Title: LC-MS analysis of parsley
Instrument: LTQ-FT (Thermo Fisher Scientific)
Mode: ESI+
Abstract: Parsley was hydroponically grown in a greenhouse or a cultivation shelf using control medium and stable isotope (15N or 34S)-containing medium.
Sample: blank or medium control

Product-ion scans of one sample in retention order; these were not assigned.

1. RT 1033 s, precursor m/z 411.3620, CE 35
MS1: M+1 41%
146.9013;27 / 158.1180;25 / 173.1142;29 / 175.0618;90 / 219.0772;100 / 220.8462;21 / 241.2513;54 / 244.9506;27 / 247.2546;57 / 275.2436;33 / 340.0093;60 / 341.3251;48 / 356.3582;31 / 358.0225;25 / 367.7236;45 / 369.1057;29 / 385.3347;42 / 399.1602;38

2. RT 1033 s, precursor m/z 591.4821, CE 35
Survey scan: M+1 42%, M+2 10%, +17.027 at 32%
405.8414;53 / 455.2806;31 / 518.9239;75 / 545.3347;57 / 570.2726;100 / 573.6249;49

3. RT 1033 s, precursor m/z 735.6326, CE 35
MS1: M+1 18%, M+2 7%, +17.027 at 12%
347.0839;75 / 369.2365;100 / 438.5315;82 / 674.3041;76

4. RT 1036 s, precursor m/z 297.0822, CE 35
279.2050;9 / 281.1305;100

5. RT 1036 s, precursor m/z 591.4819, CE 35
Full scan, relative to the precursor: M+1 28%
177.1839;11 / 309.3251;100 / 341.1834;9 / 517.4930;17 / 535.3750;9 / 563.5547;16

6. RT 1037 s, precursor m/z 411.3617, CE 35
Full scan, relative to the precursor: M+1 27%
175.0348;6 / 283.1996;5 / 301.1363;6 / 315.3666;8 / 367.1659;4 / 369.7387;5 / 385.2953;8 / 395.4319;100

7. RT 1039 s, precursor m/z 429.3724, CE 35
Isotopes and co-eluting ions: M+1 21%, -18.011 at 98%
177.0906;8 / 221.1615;6 / 235.2343;15 / 243.1897;6 / 247.1183;13 / 257.1423;5 / 261.1826;5 / 295.1929;5 / 307.2592;5 / 323.3862;6 / 341.2987;10 / 365.3362;4 / 383.4503;17 / 388.2871;14 / 393.3273;30 / 400.9539;6 / 411.4730;100

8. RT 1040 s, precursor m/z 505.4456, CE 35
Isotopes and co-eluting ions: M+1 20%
254.9986;47 / 313.2181;100 / 388.6631;30 / 459.9482;30 / 475.7195;17 / 487.0680;58 / 488.0887;67

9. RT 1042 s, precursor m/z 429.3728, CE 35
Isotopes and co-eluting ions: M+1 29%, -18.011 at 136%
158.9460;4 / 190.1374;4 / 197.1906;4 / 215.1864;5 / 220.9415;5 / 235.2268;4 / 247.2306;13 / 261.1655;5 / 275.1373;5 / 281.3138;4 / 313.3639;14 / 323.7617;5 / 327.8599;6 / 387.8084;9 / 393.4678;19 / 401.4426;5 / 409.2498;6 / 411.3696;100

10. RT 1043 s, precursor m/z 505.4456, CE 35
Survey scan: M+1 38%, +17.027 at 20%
177.0627;83 / 254.8521;89 / 311.1379;77 / 311.8677;77 / 315.1288;83 / 324.8620;55 / 401.2419;83 / 430.3915;66 / 439.8412;49 / 463.5644;66 / 475.5235;66 / 487.2366;100

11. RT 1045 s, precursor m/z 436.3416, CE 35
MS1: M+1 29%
391.2176;100 / 418.7809;10

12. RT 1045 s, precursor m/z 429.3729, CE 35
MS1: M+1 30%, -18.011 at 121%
145.0862;5 / 185.0743;6 / 203.0832;8 / 247.2740;8 / 267.2010;7 / 289.3469;5 / 357.1817;5 / 371.4104;10 / 383.2467;12 / 388.0804;6 / 393.4603;19 / 410.3276;12 / 411.4035;100

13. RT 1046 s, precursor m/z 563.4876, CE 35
232.7332;41 / 255.2734;52 / 313.0797;100 / 327.2384;30 / 371.1971;34 / 413.2288;29 / 521.6758;39 / 545.1594;64

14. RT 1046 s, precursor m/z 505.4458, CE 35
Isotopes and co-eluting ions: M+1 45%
254.8063;43 / 312.9901;74 / 371.1549;86 / 446.3835;40 / 447.2035;23 / 460.4819;83 / 487.3178;100 / 500.3329;98

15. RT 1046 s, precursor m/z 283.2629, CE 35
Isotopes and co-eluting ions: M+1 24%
88.9942;15 / 94.9566;10 / 97.0386;6 / 109.0444;7 / 132.9262;38 / 135.0381;13 / 149.1748;9 / 155.0981;6 / 157.1051;7 / 163.1274;5 / 177.0218;40 / 195.1043;9 / 241.1478;17 / 241.9017;11 / 247.2290;33 / 265.1780;100 / 267.1492;61 / 268.0426;10

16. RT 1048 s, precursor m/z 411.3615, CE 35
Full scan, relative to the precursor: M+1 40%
156.9713;6 / 158.9749;24 / 189.0648;6 / 199.1550;7 / 200.0139;6 / 219.0130;6 / 225.0848;11 / 229.1018;6 / 239.2232;20 / 242.9037;8 / 253.1439;16 / 269.1218;7 / 271.1072;11 / 283.9420;6 / 287.3539;6 / 369.9144;19 / 393.4211;100 / 395.8474;20

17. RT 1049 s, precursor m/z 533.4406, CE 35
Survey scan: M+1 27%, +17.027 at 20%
264.8071;45 / 280.3470;31 / 434.3198;31 / 515.0342;100 / 515.9815;83

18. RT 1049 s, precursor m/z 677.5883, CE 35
307.3427;28 / 311.1723;63 / 369.1439;100 / 497.2373;25 / 619.4492;61 / 641.0369;50 / 661.8926;22

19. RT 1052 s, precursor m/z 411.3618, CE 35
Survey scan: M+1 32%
157.0848;5 / 163.1349;8 / 175.1373;9 / 189.1830;11 / 201.0934;7 / 213.0519;6 / 215.1286;5 / 229.2471;9 / 239.0426;5 / 253.2336;12 / 267.2573;5 / 271.2079;12 / 313.3619;11 / 351.3759;7 / 369.9386;13 / 383.6896;17 / 393.4677;100 / 401.8526;9

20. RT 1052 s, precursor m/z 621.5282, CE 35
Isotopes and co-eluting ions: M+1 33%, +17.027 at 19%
265.0284;33 / 371.2922;29 / 377.1038;44 / 430.4093;40 / 545.4097;48 / 559.7254;48 / 574.9736;33 / 593.3568;48 / 604.4222;100

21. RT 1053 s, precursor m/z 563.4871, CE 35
240.1755;42 / 255.2063;100 / 259.3203;20 / 290.8454;32 / 313.3716;34 / 324.2605;26 / 325.7412;34 / 385.2080;22 / 389.1488;26 / 459.6835;30 / 499.5952;24 / 505.0896;32 / 522.2262;26 / 527.6594;22 / 544.4100;41 / 545.4382;38 / 547.8732;24 / 549.6751;40

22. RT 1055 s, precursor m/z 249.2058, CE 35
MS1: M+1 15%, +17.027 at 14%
117.0392;9 / 173.0200;100 / 193.2276;8 / 221.1079;5 / 230.9941;18

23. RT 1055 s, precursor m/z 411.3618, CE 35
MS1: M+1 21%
128.1585;15 / 142.0932;8 / 145.0778;6 / 157.0187;18 / 159.1409;8 / 163.0439;12 / 171.1964;10 / 175.1601;10 / 215.1846;6 / 241.0715;9 / 253.1981;21 / 267.3013;21 / 320.6521;7 / 327.3219;7 / 369.9304;28 / 383.4707;18 / 393.4133;100 / 396.1268;15

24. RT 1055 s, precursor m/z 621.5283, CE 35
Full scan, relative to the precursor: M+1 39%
192.2030;34 / 313.3042;34 / 352.1093;53 / 369.0079;100 / 405.4700;49 / 501.3257;38 / 603.4219;34 / 606.5515;30

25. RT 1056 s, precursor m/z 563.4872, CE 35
233.1060;73 / 313.3522;65 / 464.9999;69 / 488.5477;52 / 490.8479;48 / 499.4100;100 / 503.4120;65 / 527.8130;88 / 535.2184;36 / 545.0480;93

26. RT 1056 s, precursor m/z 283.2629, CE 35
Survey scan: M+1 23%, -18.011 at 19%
88.8777;25 / 95.0330;5 / 123.0532;7 / 133.0099;36 / 177.0668;31 / 195.1235;11 / 199.1972;5 / 213.0661;9 / 241.2736;11 / 247.2753;39 / 265.2390;100 / 267.0446;70 / 267.9160;12

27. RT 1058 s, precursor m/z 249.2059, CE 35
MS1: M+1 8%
100.8574;9 / 114.9599;34 / 116.9384;14 / 172.9990;100 / 175.0557;14 / 192.9812;7 / 231.0195;37

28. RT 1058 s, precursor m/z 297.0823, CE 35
279.2863;5 / 281.1381;100

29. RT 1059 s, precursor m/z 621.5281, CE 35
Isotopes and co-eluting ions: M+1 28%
232.9943;20 / 266.9982;27 / 313.2823;100 / 366.4125;24 / 450.6819;22 / 483.5308;24

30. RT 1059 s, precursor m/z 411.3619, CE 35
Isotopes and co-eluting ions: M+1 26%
255.1339;6 / 273.2609;10 / 329.1262;4 / 343.8020;5 / 385.3711;5 / 395.4087;100 / 401.2602;7

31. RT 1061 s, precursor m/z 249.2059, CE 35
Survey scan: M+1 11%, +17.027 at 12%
114.8579;35 / 116.9465;12 / 173.0548;100 / 175.1502;14 / 208.8116;5 / 220.8786;6 / 231.0320;21

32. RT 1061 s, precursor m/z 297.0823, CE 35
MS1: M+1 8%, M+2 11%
279.2245;5 / 281.0616;100

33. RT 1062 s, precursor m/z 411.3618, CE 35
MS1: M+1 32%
215.2486;6 / 269.2837;4 / 283.2704;6 / 339.9342;6 / 353.2927;4 / 377.4640;5 / 385.0006;7 / 395.4600;100

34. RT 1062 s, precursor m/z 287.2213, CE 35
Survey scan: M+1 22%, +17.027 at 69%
124.9738;45 / 132.9614;35 / 147.0504;38 / 183.1678;25 / 187.0010;53 / 191.1102;27 / 199.2256;88 / 208.9350;35 / 227.8241;40 / 241.0174;100 / 245.1431;86 / 251.2026;33 / 252.0718;56 / 259.3011;55 / 271.0699;57 / 271.9474;40 / 272.9464;45 / 281.2289;26

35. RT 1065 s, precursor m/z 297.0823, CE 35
279.1336;11 / 281.0401;100

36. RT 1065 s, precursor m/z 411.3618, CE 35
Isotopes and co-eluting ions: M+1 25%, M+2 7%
213.0994;5 / 255.2785;4 / 273.1168;7 / 275.3098;4 / 297.3048;7 / 395.3754;100

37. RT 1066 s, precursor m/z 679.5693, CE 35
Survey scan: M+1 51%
313.2605;100 / 370.9684;55 / 385.2784;41 / 504.3975;48 / 536.5577;35 / 601.7943;27 / 635.2285;48 / 643.9611;34 / 650.6906;62

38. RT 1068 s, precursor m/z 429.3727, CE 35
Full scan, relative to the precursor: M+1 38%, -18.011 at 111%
160.9651;4 / 217.2018;5 / 231.2083;5 / 239.2470;6 / 261.2784;14 / 313.3007;5 / 339.3165;4 / 341.0677;8 / 371.0574;8 / 383.0782;4 / 387.6967;21 / 393.4035;42 / 410.2203;5 / 411.4269;100 / 413.9888;16 / 427.1571;4

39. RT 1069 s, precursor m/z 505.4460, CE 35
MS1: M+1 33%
174.9505;72 / 255.1688;63 / 310.3482;85 / 311.2507;100 / 313.3712;59 / 471.1408;40 / 478.1745;20 / 496.0324;58

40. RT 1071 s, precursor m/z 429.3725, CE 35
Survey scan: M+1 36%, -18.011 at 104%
175.1390;8 / 201.1610;4 / 213.1361;12 / 275.3323;6 / 289.3120;4 / 328.2707;4 / 331.2000;5 / 341.2199;12 / 365.6728;8 / 387.9353;7 / 393.3713;23 / 411.4950;100 / 412.2026;4

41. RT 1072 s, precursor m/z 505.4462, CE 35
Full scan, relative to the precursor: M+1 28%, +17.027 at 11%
174.9801;27 / 255.0524;18 / 310.3430;11 / 313.3068;100 / 371.2589;15 / 389.4176;14 / 433.4084;8 / 479.2530;10 / 486.9663;23 / 495.5052;11

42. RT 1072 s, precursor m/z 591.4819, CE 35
273.2201;12 / 309.3719;100 / 323.2885;8 / 396.0900;8 / 397.2713;6 / 399.0175;21 / 410.4068;6 / 503.2295;8 / 545.5375;5 / 573.4399;11 / 577.9323;7

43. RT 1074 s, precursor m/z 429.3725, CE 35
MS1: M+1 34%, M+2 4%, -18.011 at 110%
148.9206;5 / 167.1977;5 / 177.0580;6 / 191.0277;5 / 196.8653;5 / 211.0922;6 / 241.2431;4 / 261.2363;11 / 271.1517;8 / 313.9549;6 / 315.2936;7 / 341.1575;5 / 371.2249;5 / 393.4658;31 / 411.4178;100 / 413.9745;7

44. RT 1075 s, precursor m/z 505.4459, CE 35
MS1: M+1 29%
197.1270;42 / 241.0993;35 / 253.9796;39 / 255.1319;95 / 312.1255;53 / 313.2629;82 / 442.1571;35 / 463.9483;46 / 482.4064;73 / 487.3806;57 / 496.2934;100 / 503.1927;50

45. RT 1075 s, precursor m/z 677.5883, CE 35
368.9460;100 / 427.2122;92 / 485.2502;100

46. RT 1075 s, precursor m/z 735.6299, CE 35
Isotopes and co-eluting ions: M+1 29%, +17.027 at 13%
600.5998;81 / 718.8470;100

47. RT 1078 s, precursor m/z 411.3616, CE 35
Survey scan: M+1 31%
128.9518;5 / 136.8763;9 / 143.0295;5 / 157.1388;14 / 162.9870;9 / 179.0537;6 / 211.1027;4 / 218.8846;5 / 242.8172;9 / 253.0390;8 / 262.0721;6 / 271.3383;20 / 337.8159;11 / 339.8614;6 / 342.6871;6 / 349.8096;10 / 369.9055;13 / 393.3936;100

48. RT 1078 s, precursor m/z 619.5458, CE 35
267.0060;23 / 323.2672;19 / 369.1197;100 / 546.8707;21 / 555.3484;13 / 590.9584;17 / 596.2382;21 / 599.6514;21

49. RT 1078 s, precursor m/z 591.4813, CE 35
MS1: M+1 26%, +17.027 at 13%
307.6385;12 / 309.3932;100 / 341.4313;10 / 459.5316;10

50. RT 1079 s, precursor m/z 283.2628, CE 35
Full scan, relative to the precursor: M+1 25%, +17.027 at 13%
88.9335;31 / 94.8989;9 / 108.9109;13 / 133.0216;23 / 135.0237;10 / 149.1176;14 / 163.1450;7 / 176.9322;22 / 195.0127;9 / 213.0748;7 / 220.9349;4 / 247.3010;32 / 265.2034;100 / 267.1120;66 / 268.1387;21

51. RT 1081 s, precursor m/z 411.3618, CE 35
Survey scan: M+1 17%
149.0433;64 / 156.9763;100 / 159.1332;33 / 171.1279;86 / 175.2083;76 / 176.8526;33 / 185.1128;79 / 227.2827;43 / 239.0757;66 / 253.1762;31 / 257.2072;75 / 271.3165;68 / 273.2334;39 / 296.2328;37 / 309.2457;33 / 369.9597;72 / 384.3548;29 / 395.8941;66

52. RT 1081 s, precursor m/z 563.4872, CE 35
194.0900;33 / 197.1866;38 / 255.1361;83 / 313.0354;100 / 324.3636;68 / 428.1196;41 / 503.4594;35 / 516.7277;35 / 521.9582;27 / 535.5870;44 / 545.3558;98 / 550.4493;41

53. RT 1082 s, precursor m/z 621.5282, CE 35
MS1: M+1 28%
312.1441;51 / 313.0976;89 / 368.2064;80 / 371.3028;60 / 546.9009;100 / 612.7805;70

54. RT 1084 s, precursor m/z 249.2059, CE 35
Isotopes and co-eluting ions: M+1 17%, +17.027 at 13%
100.9203;5 / 115.0205;27 / 116.9264;10 / 135.1404;4 / 173.0358;100 / 175.0380;10 / 193.0829;8 / 203.2265;7 / 231.1135;21

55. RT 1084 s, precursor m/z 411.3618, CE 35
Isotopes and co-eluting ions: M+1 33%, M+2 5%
125.1289;8 / 157.1499;29 / 159.0997;12 / 191.0921;9 / 215.2682;6 / 225.2485;7 / 243.2069;18 / 253.2370;11 / 257.2146;20 / 322.2600;7 / 337.3617;12 / 369.6637;9 / 370.3319;7 / 383.9276;9 / 393.4108;100 / 394.8405;7 / 395.9704;24 / 396.7412;10

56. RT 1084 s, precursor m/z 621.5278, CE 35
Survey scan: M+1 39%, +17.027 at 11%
189.2303;59 / 255.1027;100 / 291.0142;69 / 313.1183;59 / 349.0971;84 / 369.6608;69 / 537.3909;54 / 592.7593;44 / 604.0676;60

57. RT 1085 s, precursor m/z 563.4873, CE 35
251.2317;25 / 307.3330;53 / 311.1706;30 / 313.3437;100 / 324.3839;43 / 389.1799;41 / 450.5024;23 / 519.4850;27 / 545.2601;98 / 546.0119;46

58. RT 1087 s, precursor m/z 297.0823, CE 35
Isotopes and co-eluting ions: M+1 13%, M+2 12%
281.1431;100

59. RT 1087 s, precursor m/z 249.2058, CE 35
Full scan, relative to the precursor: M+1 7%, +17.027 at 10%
100.9456;9 / 114.9512;35 / 117.0312;12 / 173.0049;100 / 175.0301;8 / 193.0936;13 / 203.0907;8 / 208.0423;4 / 221.1465;6 / 231.0607;26

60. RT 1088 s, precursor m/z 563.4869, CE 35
254.8671;74 / 313.3193;44 / 370.2132;42 / 371.1594;100 / 401.4161;30 / 545.6959;52 / 546.5669;29

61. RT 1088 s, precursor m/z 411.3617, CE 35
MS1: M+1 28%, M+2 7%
164.9484;5 / 173.1830;6 / 385.4490;5 / 395.4246;100

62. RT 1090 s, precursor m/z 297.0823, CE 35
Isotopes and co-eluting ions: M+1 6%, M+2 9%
278.8878;6 / 281.1453;100

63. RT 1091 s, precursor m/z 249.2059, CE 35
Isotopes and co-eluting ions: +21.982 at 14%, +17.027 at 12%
100.8970;10 / 114.9165;43 / 116.9277;12 / 173.0215;100 / 193.0383;12 / 204.8426;7 / 231.2331;23 / 232.9443;8

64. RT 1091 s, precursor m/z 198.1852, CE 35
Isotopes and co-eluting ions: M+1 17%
71.9604;17 / 78.9702;16 / 80.9267;46 / 82.9382;100 / 85.9733;24 / 92.9313;36 / 95.0117;36 / 96.9635;76 / 99.9066;40 / 107.0117;61 / 110.9861;34 / 113.9864;31 / 121.0405;54 / 124.0432;14 / 128.0673;35 / 156.1709;12 / 156.8432;21 / 180.1542;21

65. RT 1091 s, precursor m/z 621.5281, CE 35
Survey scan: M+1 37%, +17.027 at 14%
310.0806;65 / 312.1507;100 / 313.0837;79

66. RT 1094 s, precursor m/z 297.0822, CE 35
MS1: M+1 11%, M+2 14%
279.2612;6 / 281.1336;100

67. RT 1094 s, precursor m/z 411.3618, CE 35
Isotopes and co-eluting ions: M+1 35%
141.0927;18 / 159.0326;31 / 171.0148;31 / 173.0571;21 / 193.1346;19 / 200.9821;42 / 213.0004;35 / 215.1361;22 / 227.1914;19 / 235.1873;17 / 255.1370;67 / 273.1709;48 / 301.0350;39 / 329.0601;22 / 333.3481;31 / 339.4014;21 / 367.0634;34 / 394.8960;100

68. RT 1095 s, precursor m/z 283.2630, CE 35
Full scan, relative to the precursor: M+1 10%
88.9019;11 / 94.9694;6 / 97.0266;4 / 109.0257;6 / 120.9631;7 / 133.0270;31 / 134.8943;6 / 177.0524;35 / 195.1190;6 / 213.1315;5 / 221.1237;7 / 239.1070;7 / 241.9965;5 / 265.2229;100 / 267.1237;52 / 268.2058;7 / 269.2443;4

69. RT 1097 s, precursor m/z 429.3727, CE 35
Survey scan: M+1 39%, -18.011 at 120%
120.9368;7 / 145.0803;5 / 175.0403;4 / 189.1092;6 / 192.7811;5 / 235.1557;7 / 236.9750;5 / 247.0553;12 / 270.2471;6 / 271.0494;5 / 275.0806;8 / 313.2471;12 / 319.0101;7 / 327.6996;5 / 331.3084;8 / 347.3846;4 / 371.4102;18 / 411.4271;100

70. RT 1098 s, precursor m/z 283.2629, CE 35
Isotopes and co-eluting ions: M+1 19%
88.8908;19 / 132.9827;21 / 135.1272;6 / 149.0742;7 / 167.1980;4 / 176.9943;20 / 185.0108;4 / 195.0606;11 / 221.2319;4 / 239.0790;6 / 241.2138;11 / 241.9984;8 / 247.2376;26 / 265.2316;100 / 267.0386;58 / 268.0872;5

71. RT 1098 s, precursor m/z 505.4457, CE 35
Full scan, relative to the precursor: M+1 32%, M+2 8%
171.0040;42 / 215.2755;32 / 232.8593;50 / 251.0478;24 / 255.1149;100 / 313.2306;35 / 354.7179;22 / 370.1979;22 / 428.2084;27 / 442.4054;24 / 445.1880;30 / 460.3458;50 / 477.3178;59

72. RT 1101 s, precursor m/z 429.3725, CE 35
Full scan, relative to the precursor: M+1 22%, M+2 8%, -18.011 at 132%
147.0955;5 / 173.9547;6 / 221.1748;7 / 247.0611;6 / 261.1897;4 / 288.9680;7 / 341.2132;5 / 371.2899;8 / 388.0264;7 / 393.4429;17 / 401.8119;4 / 410.6566;8 / 411.4924;100 / 427.4560;4

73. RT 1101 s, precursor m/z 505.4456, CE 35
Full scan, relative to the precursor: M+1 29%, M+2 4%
193.0263;16 / 254.9538;100 / 283.7520;13 / 313.1490;30 / 421.8197;23 / 428.0148;13 / 459.9619;14 / 462.1985;19 / 489.2517;20

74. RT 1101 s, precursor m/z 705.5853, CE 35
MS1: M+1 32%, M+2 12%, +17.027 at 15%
371.4104;74 / 664.6736;100
